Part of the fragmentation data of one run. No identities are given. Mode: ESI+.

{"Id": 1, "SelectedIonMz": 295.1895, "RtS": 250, "msms": [[91.0574, 23], [97.0640, 27], [99.0788, 29], [109.0636, 23], [109.0972, 25], [111.0787, 33], [125.0582, 29], [125.0940, 38], [127.1145, 41], [133.0993, 29], [135.0759, 22], [137.0933, 24], [143.0983, 22], [147.1191, 23], [155.1068, 25], [159.1179, 24], [167.1061, 22], [173.1332, 25], [181.1237, 37], [191.1045, 44], [193.1196, 25], [201.1610, 22], [209.0877, 23], [209.1162, 60], [219.1746, 22], [241.1977, 39], [259.1692, 27], [275.1641, 33], [275.1953, 30], [277.1809, 30], [277.2184, 63], [278.2180, 32], [279.1334, 31], [279.1593, 23], [293.1786, 48], [295.1874, 100]]}

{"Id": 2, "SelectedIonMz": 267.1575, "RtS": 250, "msms": [[86.0682, 11], [99.0432, 16], [109.0651, 16], [113.0238, 11], [121.0602, 11], [121.1043, 9], [123.0777, 9], [130.0812, 12], [138.1033, 9], [141.0958, 10], [143.0850, 15], [147.1191, 9], [153.0556, 9], [155.1065, 15], [165.0928, 9], [179.1269, 9], [181.0585, 12], [184.1063, 11], [186.1334, 10], [189.1583, 10], [191.1056, 27], [193.1196, 11], [195.0750, 12], [204.0957, 9], [204.1762, 13], [205.1195, 17], [206.1629, 10], [209.1172, 17], [219.1759, 9], [222.1463, 11], [223.1667, 10], [231.1402, 13], [249.1483, 10], [250.1444, 12], [265.1434, 9], [267.1543, 100]]}

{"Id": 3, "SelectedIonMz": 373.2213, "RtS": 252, "msms": [[93.0705, 44], [99.0427, 43], [111.0782, 44], [123.1173, 29], [125.0963, 61], [141.0883, 51], [143.1059, 50], [150.1270, 30], [153.0609, 29], [157.0877, 46], [165.1236, 33], [171.1035, 32], [183.0987, 46], [183.1432, 31], [191.1003, 31], [195.0780, 40], [210.1509, 29], [211.1310, 41], [217.1428, 29], [221.0971, 33], [245.1271, 39], [260.1042, 31], [269.1103, 30], [276.1513, 31], [277.1777, 37], [278.1802, 37], [291.1927, 61], [337.1993, 41], [339.2403, 29], [354.2270, 33], [355.1754, 40], [355.2056, 43], [357.1904, 34], [357.2141, 36], [371.1701, 49], [373.2159, 100]]}

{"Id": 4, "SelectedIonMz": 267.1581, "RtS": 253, "msms": [[95.0850, 8], [97.0672, 9], [100.0887, 12], [101.0656, 9], [107.0918, 12], [110.0655, 8], [110.0926, 8], [111.0773, 8], [119.0866, 10], [121.0690, 9], [127.1065, 9], [129.0743, 10], [132.0508, 8], [133.0985, 9], [155.1051, 15], [161.0009, 10], [167.1011, 12], [173.0962, 11], [177.1635, 9], [181.1206, 9], [182.1195, 12], [194.1544, 9], [204.0931, 9], [207.1008, 8], [225.1081, 25], [227.1529, 10], [231.1360, 12], [231.1751, 16], [233.1516, 8], [235.1077, 10], [249.1454, 11], [249.1805, 16], [251.1662, 10], [251.1865, 9], [257.0990, 9], [267.1566, 100]]}

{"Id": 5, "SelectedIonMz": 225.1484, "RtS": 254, "msms": [[85.0641, 19], [93.0699, 23], [95.0823, 30], [99.0415, 44], [107.0887, 55], [113.0598, 19], [119.0861, 22], [121.0646, 22], [123.0766, 46], [124.0830, 33], [125.0652, 23], [125.0917, 32], [127.0726, 38], [127.1123, 36], [133.0996, 23], [143.0723, 20], [145.1007, 20], [150.1294, 23], [151.0980, 22], [161.1422, 24], [167.1039, 24], [169.1205, 25], [170.0546, 20], [171.1128, 19], [173.1432, 23], [178.0617, 27], [183.1319, 30], [184.0752, 25], [196.1000, 25], [197.0432, 20], [206.1166, 25], [207.1361, 53], [208.1389, 31], [209.1164, 31], [209.1559, 54], [225.1501, 100]]}

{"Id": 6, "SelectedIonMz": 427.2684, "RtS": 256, "msms": [[95.0481, 77], [95.0835, 46], [97.0631, 36], [99.0412, 46], [99.0810, 79], [107.0850, 53], [109.0638, 68], [113.0584, 35], [121.1003, 43], [123.0813, 40], [125.0563, 36], [137.1017, 53], [143.1049, 43], [148.1106, 39], [153.0872, 59], [159.0812, 52], [161.1330, 36], [175.0777, 41], [183.1009, 94], [185.1124, 36], [193.1208, 34], [197.1172, 39], [207.1033, 35], [209.1507, 39], [220.1160, 36], [247.1370, 44], [251.1284, 41], [267.1668, 40], [275.1353, 36], [343.1806, 33], [391.2422, 60], [393.2547, 36], [409.2399, 60], [409.2505, 52], [425.2337, 70], [427.2636, 100]]}

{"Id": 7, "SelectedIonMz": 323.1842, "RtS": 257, "msms": [[95.0478, 32], [108.0785, 20], [109.1011, 34], [123.0766, 27], [123.1194, 18], [125.0613, 19], [133.0655, 19], [133.0970, 32], [141.0893, 32], [145.1007, 22], [155.0061, 18], [159.1170, 18], [161.0950, 36], [163.1167, 19], [165.1287, 21], [177.0880, 30], [194.1058, 19], [209.0763, 18], [210.1903, 21], [217.1617, 22], [223.0504, 19], [227.0181, 20], [244.1042, 18], [245.0880, 18], [247.1277, 22], [263.1494, 18], [287.1255, 18], [289.1823, 43], [305.1326, 18], [305.1706, 34], [306.1847, 27], [307.1515, 23], [307.1913, 51], [321.1671, 33], [321.1902, 20], [323.1818, 100]]}

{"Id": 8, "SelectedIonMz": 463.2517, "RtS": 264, "msms": [[85.0641, 47], [99.0412, 42], [109.0626, 44], [125.0563, 36], [143.1049, 31], [148.1083, 41], [149.0954, 36], [155.1070, 44], [171.1023, 43], [173.1312, 37], [178.1300, 43], [183.1032, 38], [215.1234, 33], [217.1441, 43], [227.1271, 100], [228.1356, 34], [229.1438, 38], [231.1301, 38], [245.1383, 81], [252.1562, 30], [257.1372, 35], [261.1215, 30], [275.1449, 39], [305.1774, 52], [331.1925, 37], [367.1582, 37], [380.2180, 33], [405.2241, 36], [407.2503, 32], [427.3245, 34], [443.2551, 36], [444.2588, 30], [445.2477, 72], [446.2578, 71], [461.2535, 70], [461.3059, 36]]}

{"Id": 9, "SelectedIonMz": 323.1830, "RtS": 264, "msms": [[89.0587, 46], [95.0469, 54], [101.0616, 45], [107.0352, 40], [107.0813, 43], [109.0625, 41], [119.0851, 72], [125.0974, 58], [145.1007, 64], [153.0938, 43], [155.1423, 72], [156.1517, 49], [163.0760, 64], [163.1118, 83], [170.0857, 44], [171.0981, 40], [171.1166, 64], [181.1201, 53], [185.0962, 40], [193.1199, 100], [211.0847, 46], [221.1094, 76], [225.1457, 48], [244.1551, 45], [261.1882, 47], [267.1671, 42], [278.6910, 39], [288.1659, 62], [288.1996, 43], [289.1826, 62], [304.2006, 71], [305.1352, 49], [305.1695, 91], [307.1915, 48], [321.1721, 41], [323.1840, 83]]}

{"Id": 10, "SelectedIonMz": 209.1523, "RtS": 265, "msms": [[85.0641, 19], [95.1024, 23], [99.0441, 34], [107.0854, 30], [116.0815, 20], [119.0869, 34], [123.0768, 51], [127.0742, 33], [131.0695, 22], [133.1000, 48], [135.0783, 19], [135.1180, 40], [138.0707, 27], [141.0180, 18], [142.0753, 20], [145.0552, 26], [145.1031, 40], [149.0959, 20], [151.0447, 19], [151.1103, 25], [153.0561, 23], [154.0991, 18], [155.0309, 18], [163.1090, 35], [163.1547, 24], [164.0663, 23], [169.1122, 22], [173.0914, 21], [175.1445, 34], [179.1031, 19], [186.0806, 22], [188.0997, 28], [191.1080, 37], [191.1452, 46], [193.1578, 37], [209.1507, 100]]}

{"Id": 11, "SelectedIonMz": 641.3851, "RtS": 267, "msms": [[99.0425, 17], [127.0779, 11], [143.1079, 15], [165.0899, 16], [175.1108, 13], [185.1289, 15], [195.1363, 12], [200.1868, 11], [225.1895, 17], [227.1339, 14], [227.1716, 15], [229.8094, 11], [231.0985, 12], [235.1321, 17], [268.1649, 11], [295.2252, 13], [329.1552, 11], [338.2017, 13], [349.2068, 11], [353.2332, 15], [369.1967, 14], [412.2432, 14], [433.2431, 12], [469.2365, 14], [492.2868, 11], [510.2961, 21], [528.3006, 11], [548.3592, 11], [594.3380, 11], [621.3153, 12], [623.3770, 41], [624.3820, 12], [638.3692, 21], [639.3258, 16], [639.3839, 19], [641.3862, 100]]}

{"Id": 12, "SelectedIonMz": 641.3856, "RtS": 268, "msms": [[81.0691, 21], [95.0437, 24], [113.0958, 24], [154.1658, 18], [167.1069, 20], [173.0675, 21], [181.0493, 21], [191.0744, 27], [207.0948, 20], [207.1342, 24], [208.1307, 22], [209.1223, 20], [226.1439, 22], [243.1266, 19], [249.1823, 19], [252.1630, 18], [265.1172, 20], [283.1977, 22], [302.1333, 18], [309.1725, 23], [331.1445, 19], [338.1978, 19], [349.1979, 20], [365.1943, 22], [366.2082, 18], [369.2180, 30], [393.1952, 20], [394.1966, 20], [446.2452, 22], [481.2683, 20], [596.3514, 19], [623.3854, 25], [624.3340, 19], [625.3921, 24], [638.3375, 30], [641.3851, 100]]}

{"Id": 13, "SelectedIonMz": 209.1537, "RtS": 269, "msms": [[93.0681, 28], [99.0430, 67], [107.0872, 36], [109.0999, 62], [119.0846, 33], [123.0818, 44], [125.0611, 28], [127.1130, 36], [135.0830, 36], [135.1161, 91], [139.0420, 29], [139.0724, 49], [139.1147, 31], [143.9989, 36], [145.0218, 36], [145.0625, 35], [146.0939, 40], [149.0572, 37], [149.1313, 32], [151.0102, 28], [153.0926, 30], [155.1061, 29], [165.0956, 35], [165.1261, 33], [173.1313, 48], [174.1258, 33], [175.1507, 30], [177.0520, 32], [182.1546, 28], [187.0815, 33], [191.1100, 58], [191.1661, 28], [193.0370, 33], [193.1282, 38], [193.1688, 56], [209.1555, 100]]}

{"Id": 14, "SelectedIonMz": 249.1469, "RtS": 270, "msms": [[81.0709, 18], [95.0502, 16], [105.0723, 21], [109.0979, 19], [121.0669, 16], [121.1037, 14], [132.0845, 14], [138.0568, 16], [139.0584, 15], [147.0808, 19], [148.1218, 15], [151.0542, 18], [151.0735, 17], [153.0939, 22], [173.0963, 16], [173.1325, 16], [175.1398, 18], [177.0525, 16], [180.0944, 18], [189.1249, 18], [192.1404, 21], [193.0757, 15], [205.1113, 14], [209.0823, 19], [209.1570, 15], [213.1813, 17], [215.1247, 14], [217.1502, 14], [220.1339, 14], [225.0904, 17], [225.1142, 16], [229.1049, 18], [231.1374, 21], [236.0935, 17], [241.0742, 15], [249.1432, 100]]}

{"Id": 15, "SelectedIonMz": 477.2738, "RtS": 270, "msms": [[87.0449, 26], [101.0605, 27], [109.0632, 29], [121.1033, 45], [127.0728, 25], [127.1161, 27], [141.0932, 36], [143.1038, 23], [147.1122, 23], [149.0976, 27], [161.0913, 23], [165.0887, 23], [167.1073, 23], [171.1010, 26], [178.0724, 23], [189.1178, 24], [207.1045, 25], [235.0957, 22], [238.1415, 26], [249.1479, 41], [253.1421, 39], [289.1452, 27], [318.2004, 22], [363.2127, 29], [385.2706, 24], [416.2441, 28], [439.2791, 25], [457.2438, 34], [458.2410, 43], [459.2587, 49], [459.3141, 24], [460.2624, 29], [460.3063, 23], [461.2060, 24], [475.2661, 51], [477.2801, 100]]}

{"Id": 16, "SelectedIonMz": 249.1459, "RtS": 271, "msms": [[99.0770, 40], [109.0298, 14], [109.0613, 16], [119.0797, 13], [121.1019, 14], [123.0856, 16], [124.9897, 14], [129.0360, 16], [135.1130, 17], [138.0521, 15], [139.0795, 14], [141.0908, 14], [149.0936, 14], [149.1286, 14], [151.1153, 13], [152.0748, 13], [157.0992, 15], [159.0770, 13], [159.1147, 16], [161.1070, 17], [163.1092, 13], [173.0947, 19], [188.0754, 15], [189.1374, 21], [193.1267, 15], [198.0717, 18], [203.0584, 16], [205.0600, 14], [205.1369, 28], [207.1006, 15], [208.1366, 27], [216.1494, 14], [230.1231, 22], [233.1048, 14], [239.1212, 16], [249.1458, 100]]}

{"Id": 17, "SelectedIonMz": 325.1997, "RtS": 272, "msms": [[99.0433, 36], [107.0839, 41], [109.0640, 37], [125.0981, 47], [135.0783, 28], [149.0950, 83], [156.0773, 29], [161.0969, 29], [163.0746, 50], [166.1318, 29], [171.1219, 31], [177.1213, 41], [183.1019, 36], [185.0922, 30], [189.1284, 50], [196.1375, 32], [207.0878, 28], [209.1495, 35], [211.1302, 46], [221.1153, 53], [233.1458, 40], [247.1727, 29], [249.1540, 46], [261.1454, 47], [277.1071, 29], [289.1821, 100], [291.1952, 30], [299.1251, 29], [305.2081, 34], [307.1618, 39], [307.2323, 61], [308.2260, 40], [317.6934, 30], [323.1610, 45], [323.1740, 35], [325.1965, 69]]}

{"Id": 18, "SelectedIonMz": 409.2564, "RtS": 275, "msms": [[95.0509, 19], [99.0425, 21], [105.0708, 17], [123.0414, 29], [123.0785, 34], [125.0963, 34], [127.1147, 27], [135.0806, 39], [143.1040, 24], [147.0815, 24], [165.0899, 33], [165.1288, 19], [173.1302, 21], [183.1019, 20], [199.0942, 26], [205.1257, 20], [207.1005, 19], [207.1396, 20], [208.1327, 26], [209.1499, 32], [210.0846, 21], [282.1768, 21], [307.1504, 19], [309.1934, 24], [347.2291, 20], [373.2315, 24], [375.2423, 27], [391.2061, 22], [391.2482, 62], [392.2409, 23], [393.2309, 36], [393.2614, 18], [394.2873, 18], [407.2016, 66], [407.2341, 64], [409.2554, 100]]}

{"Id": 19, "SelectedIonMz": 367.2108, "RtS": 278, "msms": [[89.0608, 25], [99.0407, 31], [119.0865, 31], [127.1122, 21], [141.0947, 32], [143.0722, 35], [149.0910, 27], [159.1019, 22], [163.1098, 34], [165.0906, 32], [167.1130, 28], [177.1169, 29], [193.0892, 23], [206.1172, 24], [218.1089, 22], [219.1339, 21], [221.1139, 23], [223.1317, 28], [228.1216, 22], [233.1212, 38], [235.1045, 22], [271.1196, 26], [271.1818, 23], [273.1825, 22], [277.1331, 22], [279.1225, 25], [331.1886, 33], [344.1902, 26], [347.1805, 79], [349.1982, 31], [349.2488, 40], [350.2368, 50], [351.1948, 29], [365.1998, 27], [365.2238, 52], [367.2055, 100]]}

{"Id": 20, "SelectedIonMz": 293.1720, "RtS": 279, "msms": [[83.0881, 21], [95.0462, 26], [95.0840, 24], [101.0596, 18], [109.0646, 26], [111.0838, 20], [123.0430, 31], [123.1251, 25], [133.1007, 22], [135.0805, 18], [139.1145, 18], [141.0888, 33], [149.0959, 17], [149.1322, 17], [153.0944, 28], [164.1109, 17], [174.1019, 17], [175.1107, 17], [177.1618, 17], [178.0934, 18], [179.0365, 21], [183.0972, 29], [191.1494, 25], [200.1418, 17], [217.1602, 46], [218.1589, 19], [219.0730, 20], [228.0736, 18], [235.1301, 30], [239.1700, 18], [257.1924, 22], [259.1719, 23], [275.2023, 37], [284.1504, 17], [291.1550, 17], [293.1695, 100]]}

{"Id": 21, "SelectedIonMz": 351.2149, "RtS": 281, "msms": [[119.0858, 9], [131.0741, 8], [136.1131, 9], [149.0939, 8], [153.0938, 7], [155.1151, 8], [155.1499, 7], [167.1011, 7], [169.0916, 8], [181.1229, 7], [183.0990, 10], [185.0394, 7], [189.1273, 9], [199.0461, 7], [206.1517, 7], [213.1376, 9], [214.1256, 7], [218.1619, 7], [219.1173, 7], [231.1386, 10], [238.1080, 7], [244.1148, 8], [251.1326, 8], [252.1134, 7], [257.1277, 8], [291.2011, 8], [305.0370, 7], [307.1866, 8], [332.1883, 7], [332.2222, 7], [333.2109, 18], [335.2738, 15], [342.1981, 9], [349.1989, 22], [349.6932, 8], [351.2128, 100]]}

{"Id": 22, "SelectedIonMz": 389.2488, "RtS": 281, "msms": [[83.0501, 3], [95.0462, 3], [99.0818, 3], [111.0806, 3], [113.0979, 4], [121.1047, 3], [135.0760, 3], [149.0244, 3], [173.1309, 5], [179.1058, 4], [181.1229, 4], [185.1230, 4], [193.1671, 4], [203.1088, 4], [203.1299, 5], [205.0513, 3], [207.1364, 5], [228.1368, 4], [237.1116, 4], [241.1482, 4], [247.0777, 3], [249.1387, 4], [254.1557, 3], [255.1409, 3], [279.1180, 4], [279.1958, 4], [304.1591, 5], [311.2312, 3], [329.2046, 3], [373.2046, 3], [373.2388, 3], [374.2370, 3], [387.1415, 4], [387.2020, 6], [387.2318, 5], [389.2506, 100]]}

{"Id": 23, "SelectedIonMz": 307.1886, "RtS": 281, "msms": [[93.0642, 23], [95.0861, 30], [107.0496, 29], [107.0878, 26], [111.0815, 23], [127.0726, 27], [148.1144, 26], [158.0655, 28], [161.0968, 28], [163.1105, 31], [175.1174, 25], [178.0962, 24], [179.1128, 28], [191.1082, 23], [192.1348, 32], [193.0811, 23], [193.1364, 27], [194.0907, 30], [201.1307, 37], [208.0973, 23], [209.1496, 28], [213.1192, 23], [221.1201, 44], [235.1278, 26], [247.1651, 43], [262.2219, 46], [263.1623, 31], [271.2038, 28], [289.1543, 23], [289.1812, 33], [290.2147, 24], [291.2520, 29], [294.0817, 24], [297.1306, 24], [298.1870, 25], [307.1849, 100]]}

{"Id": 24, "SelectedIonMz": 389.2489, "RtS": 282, "msms": [[99.0411, 9], [109.0691, 8], [119.0844, 14], [129.0623, 8], [144.0656, 9], [149.0668, 8], [163.0703, 10], [165.1210, 8], [167.0297, 12], [171.1172, 9], [183.0732, 8], [183.1011, 12], [184.0671, 12], [185.1286, 12], [203.1398, 8], [215.0939, 8], [227.1559, 9], [231.0998, 8], [233.1941, 8], [243.1257, 9], [245.1091, 11], [247.0677, 8], [260.1009, 9], [261.0980, 12], [287.6835, 10], [297.1922, 15], [316.2031, 10], [325.2103, 9], [341.2571, 9], [369.2146, 9], [370.2640, 10], [373.2027, 9], [373.2286, 8], [387.1725, 14], [387.2213, 8], [389.2498, 100]]}

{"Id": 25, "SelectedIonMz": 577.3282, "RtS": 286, "msms": [[95.0835, 18], [139.0744, 16], [153.0938, 25], [157.1046, 17], [163.1052, 16], [167.1019, 16], [171.1002, 32], [173.0945, 18], [183.1074, 28], [184.0735, 19], [225.1497, 21], [227.1273, 54], [231.1221, 16], [235.1718, 16], [245.1396, 29], [289.1858, 17], [293.1331, 18], [294.2076, 25], [305.2086, 18], [309.1638, 17], [310.1726, 17], [319.1884, 16], [333.1770, 22], [349.1902, 17], [351.1703, 17], [351.2197, 19], [353.1880, 20], [355.2107, 17], [373.2259, 20], [438.2740, 16], [503.3148, 17], [538.3472, 17], [539.2911, 20], [543.3745, 16], [574.3514, 16], [575.3154, 100]]}

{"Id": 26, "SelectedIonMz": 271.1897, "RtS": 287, "msms": [[81.0699, 24], [91.0518, 23], [93.0693, 56], [97.1046, 24], [99.0778, 40], [109.1023, 23], [121.0998, 35], [127.0734, 41], [132.1003, 32], [133.1007, 25], [135.0840, 27], [137.0931, 27], [141.0911, 32], [145.1222, 23], [147.1184, 35], [157.1049, 25], [157.1270, 24], [161.0967, 25], [163.1496, 23], [165.1235, 41], [167.1100, 24], [193.1528, 25], [194.1183, 22], [199.0884, 26], [202.1153, 25], [207.1432, 23], [211.2013, 23], [235.1693, 26], [236.1600, 23], [239.1854, 24], [252.1760, 44], [252.2064, 30], [253.1786, 33], [253.2159, 41], [255.1595, 23], [271.1867, 100]]}

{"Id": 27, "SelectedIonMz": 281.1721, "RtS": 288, "msms": [[94.0680, 16], [95.0869, 18], [99.0392, 14], [100.0389, 11], [111.1150, 16], [119.0825, 16], [121.1016, 20], [123.0783, 25], [125.1385, 11], [127.0786, 14], [135.1175, 21], [149.0303, 11], [150.0235, 11], [157.1021, 13], [161.0975, 12], [163.0810, 13], [165.0612, 12], [165.1233, 11], [183.1296, 11], [184.1229, 11], [197.0569, 11], [209.1193, 15], [210.1152, 14], [211.0733, 13], [221.1169, 11], [222.0699, 12], [225.0855, 18], [237.1452, 20], [245.1541, 11], [250.1337, 11], [263.1615, 36], [263.2069, 12], [265.2310, 12], [269.1199, 12], [277.1332, 11], [281.1691, 100]]}

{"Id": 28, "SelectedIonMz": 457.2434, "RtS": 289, "msms": [[107.0816, 36], [121.1029, 51], [125.0607, 33], [129.1353, 30], [133.0838, 51], [148.1065, 49], [156.1090, 33], [177.1079, 37], [183.0999, 40], [193.1640, 36], [195.1080, 31], [195.1359, 42], [207.1384, 28], [214.1012, 29], [215.1076, 50], [215.1274, 43], [222.1559, 31], [227.1286, 54], [231.1253, 93], [243.1187, 34], [245.1297, 28], [265.1387, 30], [267.1584, 28], [293.2674, 29], [301.1397, 29], [307.1617, 28], [414.2973, 28], [421.2150, 35], [437.2557, 28], [439.2330, 100], [440.2247, 40], [440.2858, 36], [454.3320, 34], [455.2631, 38], [455.2848, 48], [455.3015, 57]]}

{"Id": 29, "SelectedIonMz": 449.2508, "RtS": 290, "msms": [[99.0420, 19], [109.0651, 18], [121.1027, 13], [125.0949, 15], [133.0651, 32], [145.1194, 27], [149.0974, 15], [153.0904, 16], [154.0891, 16], [167.1059, 16], [171.1021, 23], [189.1113, 15], [191.1053, 27], [193.1210, 37], [203.1263, 13], [205.1198, 14], [227.1263, 30], [228.1303, 15], [241.1460, 42], [245.1340, 24], [246.1434, 13], [259.1526, 22], [277.2010, 14], [287.1543, 15], [289.2197, 14], [291.1638, 16], [373.2030, 19], [391.2007, 13], [395.2365, 16], [411.2443, 25], [429.2484, 36], [430.2492, 16], [431.2544, 13], [433.2606, 23], [447.2481, 40], [449.2505, 100]]}

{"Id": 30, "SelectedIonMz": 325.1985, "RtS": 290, "msms": [[83.0518, 51], [93.0740, 49], [99.0452, 45], [107.0819, 62], [109.0637, 63], [111.1234, 43], [121.1024, 45], [123.0808, 85], [125.0919, 65], [135.0816, 49], [137.0913, 54], [153.0558, 44], [155.1064, 68], [163.1083, 68], [167.1093, 59], [175.0712, 57], [183.0974, 47], [193.0937, 47], [201.0343, 46], [232.1812, 45], [233.1566, 67], [247.0994, 70], [247.2526, 49], [263.1729, 45], [272.1813, 45], [273.1811, 80], [289.1839, 59], [290.1799, 56], [291.1948, 88], [305.1637, 57], [306.1315, 49], [307.1883, 54], [308.1837, 66], [309.2017, 66], [317.6754, 43], [323.1497, 100]]}

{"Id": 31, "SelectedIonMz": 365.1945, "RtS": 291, "msms": [[95.0888, 35], [99.0398, 56], [107.0496, 36], [121.1062, 33], [123.0854, 34], [126.0922, 35], [127.0771, 36], [137.0600, 41], [145.0992, 35], [147.1192, 60], [155.1404, 50], [165.0857, 42], [171.0099, 35], [173.0987, 35], [174.1138, 34], [175.1133, 56], [193.0902, 44], [204.1895, 34], [205.1242, 54], [213.1114, 40], [224.1443, 71], [227.0779, 37], [234.1527, 56], [251.1271, 53], [261.0444, 65], [277.2127, 47], [285.1633, 41], [317.1512, 37], [331.1831, 44], [347.2659, 74], [349.2347, 45], [363.1835, 48], [363.2163, 100], [363.2522, 60], [363.2790, 51], [365.1979, 81]]}

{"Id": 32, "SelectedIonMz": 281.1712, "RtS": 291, "msms": [[85.0788, 27], [94.0757, 27], [95.0849, 36], [97.0611, 28], [97.1010, 28], [99.0412, 29], [107.0457, 26], [109.0604, 53], [117.0710, 36], [123.0413, 27], [127.1107, 26], [137.0959, 28], [144.0560, 30], [149.0217, 61], [151.0320, 28], [151.1118, 59], [167.0991, 27], [168.1105, 29], [171.0655, 26], [171.1222, 30], [186.0711, 27], [189.1263, 25], [197.1102, 25], [198.1190, 28], [211.0770, 34], [218.1119, 28], [223.1288, 49], [228.1457, 26], [234.1848, 50], [251.1189, 25], [256.1085, 32], [263.1629, 37], [263.1993, 32], [265.1471, 34], [271.1982, 28], [281.1677, 100]]}

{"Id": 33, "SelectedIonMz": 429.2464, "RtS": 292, "msms": [[97.0616, 32], [121.1011, 35], [127.0759, 41], [127.1112, 39], [135.0815, 37], [139.0694, 41], [140.1130, 30], [143.1063, 59], [161.0818, 35], [167.1061, 36], [169.1227, 32], [183.1076, 64], [183.1379, 36], [191.1139, 36], [203.1251, 44], [207.1378, 41], [209.0507, 33], [209.1204, 31], [209.1529, 42], [241.1459, 40], [253.1414, 46], [266.1412, 31], [276.1302, 35], [293.2152, 34], [310.2222, 33], [333.1695, 31], [348.2228, 30], [357.2397, 36], [376.2520, 33], [378.2826, 30], [393.2660, 47], [411.2376, 47], [413.2579, 62], [427.1768, 40], [427.2437, 36], [429.2468, 100]]}

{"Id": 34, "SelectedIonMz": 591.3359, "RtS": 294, "msms": [[91.0519, 33], [111.0789, 31], [123.0803, 34], [125.0965, 35], [143.1048, 32], [155.1078, 28], [171.1031, 71], [189.1158, 31], [209.1169, 31], [225.1160, 30], [227.1268, 100], [239.1304, 31], [243.1140, 28], [245.1418, 43], [274.2057, 27], [293.1646, 30], [307.1879, 27], [309.1588, 26], [367.2146, 30], [369.2185, 34], [369.2528, 26], [385.2255, 54], [387.2341, 75], [415.2283, 41], [417.2522, 28], [431.2234, 43], [555.3196, 35], [571.3015, 31], [571.3464, 27], [573.3297, 52], [574.3403, 46], [588.2952, 27], [588.3455, 41], [589.3068, 56], [589.3354, 33], [589.3918, 39]]}

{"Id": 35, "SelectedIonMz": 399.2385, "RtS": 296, "msms": [[93.0715, 12], [97.0993, 10], [99.0417, 11], [125.0949, 38], [135.0769, 14], [135.1154, 12], [143.1056, 16], [147.1162, 16], [155.1068, 14], [157.1223, 11], [172.1091, 11], [176.1147, 23], [181.1204, 12], [183.0955, 11], [183.1351, 15], [191.1414, 10], [193.1227, 20], [197.1203, 11], [207.1398, 16], [209.1148, 13], [210.1164, 16], [211.1319, 48], [227.1272, 30], [283.1501, 14], [345.2411, 11], [347.1812, 14], [360.2182, 11], [365.2292, 20], [379.2534, 21], [380.2508, 10], [381.2224, 17], [381.2706, 12], [383.2423, 11], [397.2071, 15], [397.2627, 13], [399.2423, 100]]}

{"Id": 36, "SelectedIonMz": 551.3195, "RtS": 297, "msms": [[93.0716, 11], [119.0802, 12], [157.1013, 14], [169.0892, 13], [181.0455, 11], [183.0992, 13], [185.1169, 11], [191.1037, 12], [191.1469, 12], [209.1176, 11], [245.1443, 11], [245.1510, 11], [251.1215, 19], [265.1378, 16], [285.1135, 13], [293.1737, 14], [307.1885, 13], [333.1715, 15], [335.1826, 25], [336.1863, 11], [349.1976, 20], [365.1921, 12], [393.2260, 16], [407.2066, 13], [409.2306, 13], [433.2121, 11], [451.2678, 12], [531.3397, 16], [532.3176, 11], [548.3140, 11], [548.3337, 12], [548.3502, 20], [548.3829, 11], [549.3035, 56], [549.3597, 23], [551.3165, 100]]}

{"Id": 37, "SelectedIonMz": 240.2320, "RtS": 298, "msms": [[81.0684, 18], [87.0449, 19], [93.0670, 20], [95.0818, 20], [100.0769, 20], [107.0855, 32], [108.0890, 18], [109.0605, 18], [127.0810, 19], [128.1163, 19], [135.1154, 20], [137.0566, 19], [139.1452, 19], [140.0448, 17], [142.0920, 16], [145.1176, 17], [150.1266, 20], [153.0891, 17], [156.0948, 18], [165.0676, 19], [165.1264, 19], [171.1142, 16], [177.0896, 25], [183.0923, 21], [183.1656, 18], [198.0550, 19], [198.1040, 20], [199.1084, 17], [217.1122, 17], [220.1075, 35], [221.1487, 26], [222.1680, 18], [223.1311, 21], [223.1687, 26], [234.0423, 19], [240.2295, 100]]}

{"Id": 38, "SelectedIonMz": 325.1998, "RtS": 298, "msms": [[83.0484, 33], [87.0839, 37], [89.0597, 48], [105.0679, 48], [107.0842, 48], [109.1006, 31], [111.0774, 52], [113.1340, 37], [119.0520, 41], [123.0790, 51], [125.0943, 49], [139.0795, 33], [139.1134, 44], [149.0961, 51], [151.1129, 59], [153.0918, 50], [155.1391, 44], [171.1025, 33], [176.1015, 31], [209.1532, 37], [210.1515, 40], [224.1296, 32], [226.1266, 33], [237.1494, 34], [243.0911, 44], [250.1562, 33], [273.1863, 38], [279.2297, 37], [289.1832, 67], [291.1942, 32], [306.2032, 34], [307.1909, 67], [308.2217, 32], [309.2065, 66], [323.2163, 41], [325.1967, 100]]}

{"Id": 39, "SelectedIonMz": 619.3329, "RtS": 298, "msms": [[137.0955, 34], [171.1006, 64], [189.1091, 33], [227.1277, 100], [239.1302, 27], [245.1391, 46], [306.1656, 27], [317.1623, 37], [333.1554, 30], [335.1782, 32], [335.2189, 55], [351.1785, 28], [366.1937, 28], [377.1872, 44], [379.2019, 28], [393.2133, 42], [397.2230, 27], [411.1982, 41], [413.2147, 40], [415.2320, 99], [416.2358, 42], [417.2277, 27], [461.2501, 36], [470.2459, 33], [565.3149, 30], [582.2935, 28], [583.3126, 76], [584.3049, 50], [585.3235, 37], [599.3101, 54], [599.3456, 28], [600.3513, 39], [601.3160, 30], [601.3641, 32], [603.3502, 33], [617.3498, 67]]}

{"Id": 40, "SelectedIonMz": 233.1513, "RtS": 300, "msms": [[81.0674, 9], [87.0436, 16], [101.0578, 9], [110.1094, 9], [113.0557, 8], [121.0648, 7], [125.0565, 8], [137.0961, 8], [139.1429, 12], [143.0701, 10], [156.9529, 8], [159.0320, 8], [163.0839, 8], [165.1110, 8], [168.0567, 9], [171.9891, 6], [172.0969, 24], [173.1009, 11], [174.0760, 11], [176.1042, 12], [179.0661, 7], [183.1595, 7], [186.0877, 9], [187.1306, 8], [192.0854, 8], [198.1977, 7], [199.1477, 11], [205.0800, 9], [213.1378, 7], [214.1258, 7], [215.1335, 8], [219.0469, 8], [225.1352, 9], [226.1177, 8], [228.0320, 7], [233.1512, 100]]}

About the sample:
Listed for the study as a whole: Homo sapiens, environmental samples
MS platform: maXis
Preparation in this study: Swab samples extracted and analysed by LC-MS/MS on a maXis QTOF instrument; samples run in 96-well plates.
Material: house floor surface
Data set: Amazon skin and environmental samples
MassIVE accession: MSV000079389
